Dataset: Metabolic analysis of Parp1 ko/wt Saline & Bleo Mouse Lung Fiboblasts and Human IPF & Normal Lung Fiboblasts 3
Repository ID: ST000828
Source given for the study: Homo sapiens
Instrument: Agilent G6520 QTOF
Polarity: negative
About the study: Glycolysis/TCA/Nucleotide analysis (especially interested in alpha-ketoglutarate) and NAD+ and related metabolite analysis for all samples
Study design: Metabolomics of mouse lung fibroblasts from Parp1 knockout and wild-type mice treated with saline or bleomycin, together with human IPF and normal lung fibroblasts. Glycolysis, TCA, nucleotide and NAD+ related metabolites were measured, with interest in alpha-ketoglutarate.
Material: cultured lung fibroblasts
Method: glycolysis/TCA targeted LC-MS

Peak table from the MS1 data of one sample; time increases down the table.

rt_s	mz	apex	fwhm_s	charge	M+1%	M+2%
11	298.998	8.8e2	14	-	-	-
15	1036.072	5.8e2	10	-	-	-
19	152.935	9.9e2	40	-	-	-
19	201.038	6.7e2	11	-	-	-
19	242.178	6.4e2	9	-	-	-
19	258.921	6.3e2	11	-	-	-
20	174.989	8.3e2	19	-	-	-
21	757.977	1.0e3	15	-	-	-
21	305.247	9.0e2	17	-	-	-
21	709.943	7.6e2	10	-	-	-
21	858.977	6.9e2	62	-	-	-
24	116.973	1.7e3	16	-	-	-
24	984.996	7.9e2	16	-	-	-
24	249.976	7.1e2	23	-	-	-
25	1005.007	7.1e2	26	-	-	-
26	223.019	7.3e2	19	-	-	-
29	234.001	6.4e2	11	-	-	-
29	265.012	6.3e2	11	-	-	-
31	128.034	1.4e3	74	-	-	-
31	724.483	5.9e2	14	-	-	-
32	269.244	1.1e3	19	-	-	-
33	258.920	6.7e2	29	-	-	-
33	303.227	5.9e2	7	-	-	-
34	210.931	8.9e2	26	-	-	-
34	380.988	5.9e2	10	-	-	-
35	299.002	9.7e2	14	-	-	-
35	177.038	6.4e2	26	-	-	-
36	682.589	6.6e2	32	-	-	-
37	194.907	7.7e2	15	-	-	-
37	130.086	7.4e2	62	-	-	-
38	263.050	8.6e2	7	-	-	-
38	150.937	8.6e2	7	-	-	-
38	435.082	8.4e2	25	-	-	-
39	417.075	9.0e2	25	-	-	-
41	263.054	9.2e2	9	-	-	-
41	118.974	6.4e2	12	-	-	-
42	262.060	7.9e2	29	-	-	-
42	684.597	6.0e2	12	-	-	-
43	281.247	1.5e3	20	-	-	-
45	723.490	6.0e2	16	-	-	-
48	208.071	1.3e3	38	-	-	-
48	177.038	7.3e2	8	-	-	-
48	271.085	6.3e2	34	-	-	-
49	121.034	1.2e3	78	-	-	-
49	1010.020	6.8e2	22	-	-	-
50	269.244	8.0e2	19	-	-	-
51	469.945	8.1e2	17	-	-	-
51	171.100	7.7e2	27	-	-	-
51	201.038	6.1e2	7	-	-	-
51	345.010	6.1e2	40	-	-	-
51	429.009	5.8e2	9	-	-	-
51	1036.059	5.8e2	12	-	-	-
52	223.017	7.2e2	9	-	-	-
52	305.244	6.3e2	19	-	-	-
53	211.062	6.5e2	8	-	-	-
54	174.990	1.0e3	17	-	-	-
54	417.072	8.0e2	39	-	-	-
54	209.069	7.2e2	29	-	-	-
54	199.169	7.1e2	64	-	-	-
55	274.051	9.0e2	43	-	-	-
55	232.924	6.0e2	16	-	-	-
58	235.178	8.4e2	22	-	-	-
58	151.049	6.8e2	11	-	-	-
58	469.940	6.3e2	9	-	-	-
59	481.962	7.1e2	77	-	-	-
60	146.025	5.9e2	11	-	-	-
62	709.941	6.5e2	33	-	-	-
62	280.978	6.0e2	8	-	-	-
62	185.151	6.0e2	9	-	-	-
63	303.232	9.6e2	12	-	-	-
63	340.995	7.6e2	22	-	-	-
63	269.246	7.2e2	8	-	-	-
63	250.036	5.9e2	9	-	-	-
64	248.042	1.3e3	26	-	-	-
64	1010.021	7.1e2	29	-	-	-
65	274.050	8.6e2	19	-	-	-
65	724.487	6.1e2	28	-	-	-
66	176.042	1.2e3	10	-	-	-
66	999.015	1.1e3	80	-	-	-
66	263.048	1.1e3	8	-	-	-
66	152.933	9.9e2	14	-	-	-
66	151.053	9.9e2	16	-	-	-
66	223.021	8.0e2	37	-	-	-
66	757.973	7.8e2	16	-	-	-
66	130.088	7.8e2	13	-	-	-
72	347.008	1.1e3	32	-	-	-
72	982.305	6.3e2	6	-	-	-
73	279.232	7.1e2	24	-	-	-
73	262.061	7.0e2	14	-	-	-
74	183.006	8.4e2	18	-	-	-
74	232.923	8.2e2	14	-	-	-
74	1036.073	6.3e2	11	-	-	-
74	223.017	6.2e2	4	-	-	-
76	235.177	9.5e2	35	-	-	-
76	192.957	6.5e2	24	-	-	-
76	293.175	6.2e2	51	-	-	-
77	263.053	1.1e3	10	-	-	-
77	242.176	8.5e2	10	-	-	-
77	1034.988	8.3e2	53	-	-	-
77	435.080	6.7e2	42	-	-	-
77	380.990	5.9e2	33	-	-	-
78	258.920	6.7e2	42	-	-	-
79	299.001	9.3e2	49	-	-	-
79	142.020	7.0e2	79	-	-	-
80	210.929	1.0e3	31	-	-	-
80	208.069	9.0e2	4	-	-	-
80	269.248	8.1e2	24	-	-	-
80	177.038	7.1e2	24	-	-	-
80	262.059	6.9e2	12	-	-	-
80	345.012	5.9e2	10	-	-	-
81	284.269	1.3e3	6	-	-	-
81	982.324	6.2e2	10	-	-	-
82	201.035	7.7e2	10	-	-	-
83	151.052	1.2e3	12	-	-	-
83	199.169	9.4e2	12	-	-	-
83	593.977	9.3e2	22	-	-	-
83	757.978	7.3e2	38	-	-	-
83	242.179	7.0e2	8	-	-	-
83	387.012	6.6e2	21	-	-	-
83	952.015	5.9e2	9	-	-	-
84	248.041	1.2e3	23	-	-	-
84	1008.001	1.1e3	32	-	-	-
84	174.987	9.4e2	9	-	-	-
84	884.005	8.7e2	50	-	-	-
85	176.986	1.5e3	18	-	-	-
85	208.072	9.8e2	4	-	-	-
86	209.067	5.9e2	33	-	-	-
87	274.052	9.4e2	10	-	-	-
90	417.069	9.1e2	19	-	-	-
90	130.089	7.2e2	18	-	-	-
90	250.039	6.8e2	15	-	-	-
90	225.079	6.8e2	45	-	-	-
93	128.035	1.4e3	47	-	-	-
93	262.063	6.1e2	19	-	-	-
94	347.009	7.9e2	22	-	-	-
95	152.934	9.5e2	30	-	-	-
95	709.941	6.6e2	53	-	-	-
96	181.007	6.9e2	9	-	-	-
98	999.022	8.9e2	9	-	-	-
98	151.053	8.6e2	17	-	-	-
98	305.247	8.4e2	58	-	-	-
98	387.012	6.4e2	13	-	-	-
99	284.267	1.3e3	56	-	-	-
99	210.931	7.0e2	9	-	-	-
99	469.945	5.8e2	15	-	-	-
100	171.138	1.6e3	13	-	-	-
100	684.596	6.6e2	35	1	44	-
100	113.023	6.3e2	10	-	-	-
102	305.018	1.1e3	42	-	-	-
102	199.169	6.8e2	19	-	-	-
102	174.953	6.0e2	11	-	-	-
102	265.010	5.8e2	14	-	-	-
103	130.086	9.0e2	39	-	-	-
103	897.015	8.9e2	23	-	-	-
103	575.482	7.6e2	11	-	-	-
103	388.814	5.9e2	11	-	-	-
104	1005.006	7.0e2	28	-	-	-
104	380.987	6.6e2	8	-	-	-
105	313.076	8.6e2	9	-	-	-
105	588.496	8.0e2	12	-	-	-
105	271.086	7.6e2	28	-	-	-
106	208.070	1.5e3	31	-	-	-
106	223.023	1.1e3	22	-	-	-
107	235.180	1.4e3	19	-	-	-
107	303.231	1.3e3	9	-	-	-
107	239.058	1.2e3	8	-	-	-
107	596.525	1.1e3	6	-	-	-
107	461.288	1.1e3	10	-	-	-
107	401.324	1.1e3	6	-	-	-
107	463.302	1.1e3	9	-	-	-
107	165.039	1.0e3	9	-	-	-
107	465.318	8.9e2	5	-	-	-
107	671.259	7.7e2	11	-	-	-
107	387.272	7.1e2	4	-	-	-
107	441.272	6.8e2	4	-	-	-
107	211.063	6.0e2	25	-	-	-
108	389.289	1.5e3	7	-	-	-
108	121.032	1.1e3	21	-	-	-
108	239.157	1.1e3	9	-	-	-
108	313.080	8.5e2	8	-	-	-
108	174.990	8.3e2	22	-	-	-
108	279.231	6.2e2	16	-	-	-
109	299.004	8.8e2	11	-	-	-
109	577.337	6.9e2	19	-	-	-
109	340.992	6.4e2	12	-	-	-
111	136.891	9.2e2	10	-	-	-
112	173.007	8.3e2	10	-	-	-
112	850.594	7.5e2	9	-	-	-
113	208.934	1.1e3	9	-	-	-
113	274.049	1.1e3	9	-	-	-
113	177.039	7.0e2	20	-	-	-
113	210.927	7.0e2	4	-	-	-
113	325.020	6.8e2	6	-	-	-
113	192.959	5.9e2	9	-	-	-
114	305.023	8.9e2	15	-	-	-
114	152.936	8.7e2	18	-	-	-
114	1080.007	7.3e2	41	-	-	-
114	387.019	7.3e2	14	-	-	-
114	232.925	6.1e2	7	-	-	-
114	909.053	5.9e2	17	-	-	-
